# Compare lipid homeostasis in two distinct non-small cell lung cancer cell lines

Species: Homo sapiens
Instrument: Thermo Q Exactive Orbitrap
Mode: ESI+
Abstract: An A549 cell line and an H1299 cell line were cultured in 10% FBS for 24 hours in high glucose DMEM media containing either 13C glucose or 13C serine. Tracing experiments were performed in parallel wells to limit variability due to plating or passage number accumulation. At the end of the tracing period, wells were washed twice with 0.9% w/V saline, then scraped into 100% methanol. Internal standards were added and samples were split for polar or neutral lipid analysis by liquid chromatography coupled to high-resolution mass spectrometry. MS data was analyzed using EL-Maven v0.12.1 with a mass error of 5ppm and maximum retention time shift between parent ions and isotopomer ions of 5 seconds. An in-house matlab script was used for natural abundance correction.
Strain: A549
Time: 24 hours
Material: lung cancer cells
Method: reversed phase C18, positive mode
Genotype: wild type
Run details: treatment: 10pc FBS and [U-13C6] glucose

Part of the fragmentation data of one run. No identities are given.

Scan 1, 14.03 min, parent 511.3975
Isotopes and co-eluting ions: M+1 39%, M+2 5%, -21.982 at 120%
{"mz_array": [186.036, 210.224, 272.107, 285.195, 505.485, 511.395],
 "intensity_array": [559, 551, 502, 559, 765, 999]}

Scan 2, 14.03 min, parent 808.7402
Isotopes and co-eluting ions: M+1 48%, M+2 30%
{"mz_array": [57.070, 69.070, 81.070, 83.085, 88.999, 95.086, 109.102, 111.917, 121.101, 184.073, 203.239, 218.059, 272.295, 535.470, 537.484],
 "intensity_array": [606, 716, 769, 410, 434, 836, 454, 418, 419, 999, 469, 433, 493, 673, 670]}

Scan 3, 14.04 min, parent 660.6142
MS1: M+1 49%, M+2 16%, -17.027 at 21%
{"mz_array": [53.918, 69.878, 69.927, 127.826, 153.003, 155.018, 167.008, 171.014, 262.251, 283.261, 391.306, 558.146, 582.574, 643.584],
 "intensity_array": [28, 36, 31, 40, 131, 190, 45, 999, 52, 44, 327, 40, 45, 176]}

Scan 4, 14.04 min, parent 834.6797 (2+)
{"mz_array": [60.346, 71.421, 77.482, 91.992, 110.898, 135.117, 176.370, 184.073, 202.806, 257.457, 264.268, 274.304, 276.309, 324.631, 485.212, 834.676],
 "intensity_array": [79, 62, 61, 136, 58, 62, 60, 535, 60, 66, 205, 150, 97, 69, 68, 999]}

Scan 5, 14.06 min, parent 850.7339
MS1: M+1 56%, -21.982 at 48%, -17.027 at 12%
{"mz_array": [86.096, 88.975, 91.106, 124.850, 154.154, 184.073, 215.863, 294.362, 458.199, 824.953, 831.810, 850.734],
 "intensity_array": [80, 62, 62, 67, 76, 521, 85, 77, 77, 92, 88, 999]}

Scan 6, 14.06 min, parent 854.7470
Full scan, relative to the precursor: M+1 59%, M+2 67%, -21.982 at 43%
{"mz_array": [91.998, 126.146, 184.073, 259.149, 275.935, 328.151, 467.086, 479.468, 526.094, 641.742, 712.235, 854.745],
 "intensity_array": [139, 68, 207, 97, 77, 72, 79, 71, 71, 77, 81, 999]}

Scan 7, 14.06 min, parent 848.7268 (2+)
{"mz_array": [70.833, 85.533, 87.135, 87.934, 90.270, 109.869, 113.396, 172.397, 184.073, 199.634, 278.262, 351.963, 390.593, 399.789, 418.843, 471.192, 650.151, 848.725],
 "intensity_array": [64, 67, 60, 71, 71, 64, 75, 83, 242, 66, 68, 79, 70, 84, 78, 80, 90, 999]}

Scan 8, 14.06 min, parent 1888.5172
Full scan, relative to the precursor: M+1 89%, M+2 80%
{"mz_array": [149.044, 167.055, 225.043, 239.095, 268.977, 285.009, 286.010, 287.008, 299.061, 300.062, 342.996, 344.974, 355.069, 356.069, 357.067, 359.028, 360.027, 1742.472],
 "intensity_array": [88, 178, 270, 171, 194, 781, 136, 87, 803, 161, 98, 118, 999, 283, 133, 889, 232, 91]}

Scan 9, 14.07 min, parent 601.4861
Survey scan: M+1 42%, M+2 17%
{"mz_array": [67.047, 71.901, 89.065, 105.005, 197.011, 198.991, 213.006, 214.985, 215.877, 229.001, 232.995, 247.012, 267.092, 283.083, 431.442, 435.280, 597.361, 601.484],
 "intensity_array": [54, 66, 60, 67, 286, 131, 452, 558, 87, 999, 150, 248, 96, 86, 69, 95, 74, 275]}

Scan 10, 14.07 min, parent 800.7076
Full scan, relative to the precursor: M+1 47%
{"mz_array": [86.096, 89.041, 95.085, 120.958, 184.073, 227.025, 249.903, 252.268, 264.268, 282.279, 398.206],
 "intensity_array": [72, 24, 24, 23, 590, 27, 25, 77, 999, 105, 24]}

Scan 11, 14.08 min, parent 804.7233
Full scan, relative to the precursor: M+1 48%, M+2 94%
{"mz_array": [60.081, 86.096, 95.085, 184.073, 185.076, 252.268, 264.268, 265.270, 266.275, 268.281, 272.901, 282.279, 352.751, 542.116, 768.274],
 "intensity_array": [40, 61, 34, 755, 74, 89, 999, 99, 74, 79, 35, 82, 42, 38, 39]}

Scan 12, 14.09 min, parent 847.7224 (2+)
{"mz_array": [61.910, 65.284, 97.193, 108.181, 138.858, 156.345, 184.073, 185.076, 221.071, 237.092, 338.041, 546.321, 820.543, 847.721, 880.802],
 "intensity_array": [59, 68, 68, 81, 78, 84, 552, 84, 72, 83, 80, 87, 96, 999, 80]}

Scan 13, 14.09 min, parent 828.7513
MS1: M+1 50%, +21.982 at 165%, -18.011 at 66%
{"mz_array": [64.016, 86.096, 120.842, 184.073, 185.077, 225.091, 264.268, 268.281, 270.288, 272.295, 273.299, 274.301, 606.590, 809.814],
 "intensity_array": [71, 138, 68, 999, 95, 74, 621, 95, 521, 644, 132, 614, 89, 86]}

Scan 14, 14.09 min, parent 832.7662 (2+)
{"mz_array": [86.096, 184.073, 185.077, 188.321, 206.811, 264.267, 265.272, 270.289, 272.295, 272.752, 273.295, 274.301, 276.308, 278.317, 282.280, 356.489, 369.943, 505.738],
 "intensity_array": [118, 999, 157, 107, 126, 870, 141, 177, 307, 104, 122, 733, 389, 223, 112, 114, 120, 114]}

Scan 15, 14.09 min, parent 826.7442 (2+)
{"mz_array": [80.823, 81.070, 86.096, 93.542, 98.041, 126.390, 162.849, 176.226, 184.073, 252.269, 264.268, 265.272, 266.275, 268.282, 270.288, 272.295, 290.304],
 "intensity_array": [72, 81, 119, 68, 71, 72, 74, 77, 999, 79, 670, 157, 96, 139, 448, 586, 106]}

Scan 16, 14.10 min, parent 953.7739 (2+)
{"mz_array": [167.055, 223.063, 225.042, 239.094, 268.977, 285.009, 286.010, 299.061, 300.062, 301.058, 355.069, 356.070, 357.068, 359.027, 360.028, 361.025, 371.101, 429.088],
 "intensity_array": [183, 179, 358, 99, 110, 878, 210, 916, 223, 110, 999, 373, 190, 799, 288, 149, 100, 183]}

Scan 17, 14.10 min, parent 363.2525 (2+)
{"mz_array": [57.070, 91.999, 99.117, 149.023, 214.097],
 "intensity_array": [935, 33, 29, 999, 20]}

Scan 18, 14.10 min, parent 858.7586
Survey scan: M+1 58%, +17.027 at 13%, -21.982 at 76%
{"mz_array": [60.089, 89.036, 91.998, 114.101, 184.073, 304.000, 586.434, 858.758],
 "intensity_array": [139, 157, 284, 144, 577, 169, 200, 999]}

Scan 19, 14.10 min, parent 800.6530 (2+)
{"mz_array": [62.453, 67.054, 70.356, 86.096, 91.991, 111.919, 170.678, 174.201, 184.073, 199.146, 244.473, 252.268, 264.268, 282.278, 337.471, 339.675, 460.595, 586.156],
 "intensity_array": [22, 27, 21, 39, 41, 22, 23, 21, 742, 28, 25, 134, 999, 78, 24, 24, 25, 28]}

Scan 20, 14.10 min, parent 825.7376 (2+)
{"mz_array": [86.096, 146.981, 177.921, 184.073, 185.076, 264.268, 265.272, 268.282, 270.287, 271.292, 274.308, 277.884, 309.582, 428.567, 437.121, 483.623, 642.611, 766.606],
 "intensity_array": [117, 86, 37, 999, 43, 166, 146, 47, 83, 48, 38, 36, 38, 36, 43, 42, 91, 48]}

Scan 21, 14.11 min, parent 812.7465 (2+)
{"mz_array": [95.085, 109.101, 120.966, 121.100, 184.073, 207.998, 227.127, 252.268, 264.268, 272.295, 274.302, 276.308, 282.280, 368.387, 475.378, 614.623, 632.639, 698.204],
 "intensity_array": [26, 23, 31, 25, 115, 30, 40, 69, 999, 82, 93, 33, 90, 40, 23, 22, 26, 23]}

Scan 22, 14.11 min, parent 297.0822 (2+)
{"mz_array": [73.047, 91.057, 225.042, 266.998, 281.050, 283.030, 299.061],
 "intensity_array": [23, 33, 26, 39, 107, 200, 999]}

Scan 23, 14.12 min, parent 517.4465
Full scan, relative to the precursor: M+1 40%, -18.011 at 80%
{"mz_array": [51.281, 56.328, 63.412, 67.391, 96.275, 101.471, 209.704, 332.054, 335.937],
 "intensity_array": [703, 702, 802, 742, 778, 999, 984, 995, 999]}

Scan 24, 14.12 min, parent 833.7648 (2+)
{"mz_array": [78.139, 86.096, 124.999, 183.492, 184.073, 185.077, 215.340, 215.531, 264.267, 265.272, 273.298, 274.302, 275.303, 276.308, 463.368, 492.998, 656.145, 763.229],
 "intensity_array": [21, 84, 47, 21, 999, 33, 22, 25, 48, 22, 20, 33, 27, 24, 21, 21, 24, 24]}

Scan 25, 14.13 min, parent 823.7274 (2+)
{"mz_array": [86.096, 124.999, 184.073, 185.077, 264.268, 265.271],
 "intensity_array": [86, 30, 999, 33, 37, 24]}

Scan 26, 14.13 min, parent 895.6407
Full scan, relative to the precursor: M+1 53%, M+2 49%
{"mz_array": [81.909, 86.096, 146.981, 184.073, 654.615, 778.609, 837.679],
 "intensity_array": [83, 485, 439, 719, 999, 692, 207]}

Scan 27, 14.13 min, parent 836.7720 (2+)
{"mz_array": [71.085, 86.096, 95.086, 184.073, 185.077, 196.625, 264.269, 266.286, 272.294, 276.308, 310.139, 360.109, 482.910, 546.198, 563.491, 565.519, 577.526, 774.132],
 "intensity_array": [39, 87, 37, 999, 127, 31, 77, 34, 50, 73, 33, 34, 34, 37, 54, 37, 47, 37]}

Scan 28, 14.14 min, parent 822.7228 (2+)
{"mz_array": [60.081, 86.096, 125.000, 184.073, 185.077, 264.268],
 "intensity_array": [21, 85, 32, 999, 133, 107]}

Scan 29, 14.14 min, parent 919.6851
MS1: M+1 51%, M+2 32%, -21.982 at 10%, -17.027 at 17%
{"mz_array": [86.096, 91.991, 146.982, 170.106, 184.073, 310.367, 535.620, 654.613, 778.606, 837.673, 907.223],
 "intensity_array": [336, 165, 498, 99, 120, 103, 125, 999, 719, 249, 122]}

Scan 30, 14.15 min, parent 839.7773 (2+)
{"mz_array": [86.096, 91.998, 146.982, 184.073, 185.077, 264.267, 616.628, 654.615, 655.620, 656.621, 780.612],
 "intensity_array": [399, 26, 380, 883, 29, 23, 32, 32, 95, 999, 389]}
